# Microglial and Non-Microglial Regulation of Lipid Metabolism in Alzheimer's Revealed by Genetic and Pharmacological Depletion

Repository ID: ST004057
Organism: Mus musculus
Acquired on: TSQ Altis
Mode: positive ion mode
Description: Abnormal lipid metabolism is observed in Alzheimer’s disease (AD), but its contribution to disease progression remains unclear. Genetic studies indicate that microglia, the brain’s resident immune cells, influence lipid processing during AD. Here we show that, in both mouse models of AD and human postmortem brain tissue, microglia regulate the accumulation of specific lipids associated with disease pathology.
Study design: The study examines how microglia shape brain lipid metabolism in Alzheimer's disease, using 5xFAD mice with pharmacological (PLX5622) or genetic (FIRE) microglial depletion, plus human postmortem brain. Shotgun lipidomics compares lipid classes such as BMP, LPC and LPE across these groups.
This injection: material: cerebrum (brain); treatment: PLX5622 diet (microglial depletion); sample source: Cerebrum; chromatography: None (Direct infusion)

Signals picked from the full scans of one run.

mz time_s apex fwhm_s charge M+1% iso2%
550.3 51 5.4e5 29 - - -
686.1 51 5.3e5 29 - - -
665.1 51 5.2e5 270 - - -
866.6 51 4.5e5 271 1 86 -
922.8 51 4.2e5 25 - - -
940.5 51 4.1e5 25 - - -
979.5 51 3.1e5 299 1 86 -
588.4 52 9.5e5 26 - - -
568.0 52 5.8e5 28 - - -
542.3 52 4.7e5 28 - - -
921.8 52 4.5e5 250 - - -
666.3 52 4.0e5 25 - - -
958.2 52 2.9e5 255 - - -
951.6 52 2.9e5 273 - - -
724.8 53 6.1e5 24 - - -
858.4 53 4.2e5 275 - - -
684.5 53 3.7e5 274 - - -
945.7 53 3.5e5 285 - - -
989.8 53 3.4e5 271 - - -
983.6 53 3.2e5 271 - - -
949.5 53 3.1e5 29 1 86 -
525.9 54 1.1e6 27 - - -
748.8 54 7.2e5 280 - - -
621.1 54 7.2e5 8 - - -
603.8 54 3.5e5 250 - - -
986.5 54 3.1e5 279 1 85 -
948.6 54 3.0e5 289 - - -
943.4 54 3.0e5 7 - - -
931.6 54 3.0e5 276 - - -
777.6 55 1.5e6 529 - - -
869.5 55 4.0e5 277 - - -
884.3 55 3.9e5 262 - - -
872.5 55 3.6e5 304 - - -
906.7 55 3.6e5 273 - - -
929.1 55 3.2e5 29 1 69 -
928.5 55 3.2e5 275 - - -
953.5 55 3.1e5 275 - - -
967.6 55 2.9e5 276 - - -
710.5 56 1.3e6 290 - - -
857.6 56 5.9e5 276 - - -
717.2 56 5.2e5 248 - - -
898.7 56 4.5e5 278 - - -
934.7 56 4.0e5 273 - - -
965.3 56 3.0e5 256 1 91 -
935.5 57 3.9e5 279 1 90 -
611.1 57 3.9e5 247 1 64 -
649.1 57 3.0e5 247 - - -
994.6 57 3.0e5 281 1 93 -
895.0 57 2.9e5 253 - - -
744.7 58 5.0e5 247 - - -
715.6 58 4.3e5 265 - - -
937.1 58 3.5e5 252 - - -
911.8 58 3.3e5 258 - - -
952.5 58 2.9e5 274 - - -
723.6 59 2.0e6 323 - - -
864.6 59 4.7e5 285 - - -
887.8 59 4.2e5 7 1 55 -
912.7 59 3.7e5 253 - - -
941.9 59 3.2e5 256 - - -
607.7 59 3.2e5 246 - - -
946.5 59 3.2e5 299 - - -
990.6 59 3.0e5 276 - - -
913.8 60 7.3e5 292 - - -
873.8 60 4.4e5 256 - - -
690.1 60 3.6e5 271 - - -
900.8 60 3.5e5 249 - - -
919.5 60 3.3e5 276 - - -
750.9 302 4.1e5 4 - - -
728.7 302 3.0e5 250 - - -
731.3 303 5.3e5 7 - - -
827.4 303 3.3e5 251 - - -
911.4 303 3.0e5 282 1 92 -
877.3 303 2.9e5 253 - - -
868.6 304 3.9e5 259 - - -
934.3 305 3.0e5 248 - - -
721.0 305 3.0e5 20 - - -
637.5 305 2.9e5 3 - - -
645.7 305 3.8e5 23 - - -
984.4 305 2.9e5 263 - - -
944.6 306 3.1e5 257 - - -
884.6 308 4.6e5 303 1 65 -
872.9 308 3.4e5 11 - - -
858.8 309 4.3e5 273 - - -
895.7 309 3.3e5 268 - - -
857.8 309 2.9e5 6 - - -
887.2 309 3.8e5 6 - - -
897.9 309 3.2e5 6 - - -
883.6 310 3.3e5 278 - - -
730.2 311 5.5e5 10 - - -
978.6 311 3.2e5 13 - - -
993.2 312 2.9e5 10 - - -
852.8 313 4.4e5 4 - - -
887.8 313 3.3e5 14 - - -
730.0 314 3.1e5 11 - - -
927.5 314 3.0e5 288 - - -
908.8 314 2.9e5 269 - - -
707.7 315 3.8e5 5 - - -
859.3 315 3.6e5 8 - - -
912.7 316 3.6e5 14 - - -
958.6 317 3.4e5 300 - - -
827.7 317 4.6e5 38 - - -
914.6 317 3.3e5 7 - - -
624.3 317 3.0e5 6 - - -
824.1 320 4.2e5 6 - - -
942.8 320 3.2e5 270 - - -
728.6 321 3.0e5 17 - - -
904.5 322 3.1e5 31 - - -
729.6 322 3.0e5 14 - - -
731.8 323 4.1e5 3 - - -
727.8 323 3.3e5 4 - - -
911.8 323 3.2e5 22 - - -
903.5 323 2.9e5 13 - - -
721.4 324 3.8e5 46 - - -
853.1 325 3.0e5 9 - - -
930.9 325 2.9e5 40 - - -
688.6 325 2.9e5 275 - - -
899.6 325 6.0e5 328 - - -
726.6 325 4.3e5 6 - - -
959.6 325 2.9e5 22 - - -
710.6 326 1.0e6 19 - - -
896.2 326 3.2e5 14 - - -
750.7 327 7.3e5 13 - - -
890.9 327 3.3e5 10 - - -
826.3 328 4.9e5 7 - - -
715.2 328 3.1e5 13 - - -
690.5 328 2.9e5 8 - - -
718.7 329 3.5e5 15 - - -
645.4 329 3.5e5 5 - - -
894.3 329 3.2e5 28 - - -
746.5 329 1.3e6 17 - - -
845.6 329 5.1e5 332 - - -
647.6 329 3.3e5 305 - - -
887.6 329 3.1e5 33 - - -
914.9 330 4.7e5 307 - - -
906.5 330 3.5e5 34 - - -
633.5 330 3.2e5 77 - - -
946.8 330 3.0e5 289 - - -
971.7 330 2.9e5 20 - - -
897.2 331 3.8e5 16 - - -
969.5 331 2.9e5 30 - - -
913.2 332 4.3e5 22 - - -
970.1 332 3.0e5 6 - - -
707.7 333 3.6e5 14 - - -
945.5 333 2.9e5 47 - - -
728.5 334 3.3e5 47 - - -
889.6 336 3.6e5 38 - - -
718.3 336 3.1e5 10 - - -
883.4 337 3.2e5 23 - - -
687.7 337 3.1e5 25 - - -
885.9 338 3.3e5 10 - - -
895.8 338 3.2e5 10 - - -
721.7 339 4.0e5 10 - - -
901.7 339 3.4e5 302 - - -
891.8 339 3.0e5 17 - - -
918.6 339 2.9e5 30 - - -
876.8 340 3.8e5 11 - - -
950.7 341 2.9e5 49 - - -
912.8 341 3.5e5 30 - - -
883.9 342 3.1e5 10 - - -
690.3 342 3.0e5 26 - - -
998.5 342 3.0e5 6 - - -
749.1 343 8.2e5 17 - - -
897.5 343 4.8e5 72 - - -
688.2 344 3.3e5 45 - - -
965.8 344 2.9e5 21 - - -
717.8 344 2.9e5 9 - - -
868.1 345 3.4e5 12 - - -
894.7 345 3.1e5 18 - - -
691.0 345 3.3e5 26 - - -
896.4 345 3.1e5 3 - - -
898.9 346 4.4e5 18 - - -
603.8 346 3.0e5 16 - - -
925.6 346 2.9e5 95 - - -
750.5 347 9.0e5 40 - - -
888.1 347 2.9e5 21 - - -
623.1 348 3.9e5 4 - - -
689.6 348 3.1e5 47 - - -
718.5 349 3.5e5 22 - - -
858.1 349 3.5e5 21 - - -
889.0 349 3.1e5 6 - - -
958.7 350 3.0e5 33 - - -
749.9 351 5.6e5 6 - - -
914.8 351 5.1e5 38 - - -
865.7 351 3.3e5 7 - - -
968.7 351 2.9e5 316 - - -
824.1 352 4.2e5 4 - - -
676.7 352 3.5e5 13 1 65 -
670.6 352 3.1e5 30 - - -
932.6 352 2.9e5 42 - - -
880.5 353 3.6e5 62 - - -
667.3 353 3.4e5 58 - - -
886.6 353 3.4e5 43 - - -
895.7 353 3.4e5 14 - - -
909.6 353 3.2e5 318 - - -
719.6 353 3.1e5 17 - - -
931.1 353 3.0e5 11 - - -
969.9 353 2.9e5 34 - - -
916.4 354 3.1e5 14 - - -
994.6 354 3.0e5 10 - - -
928.7 354 3.0e5 54 - - -
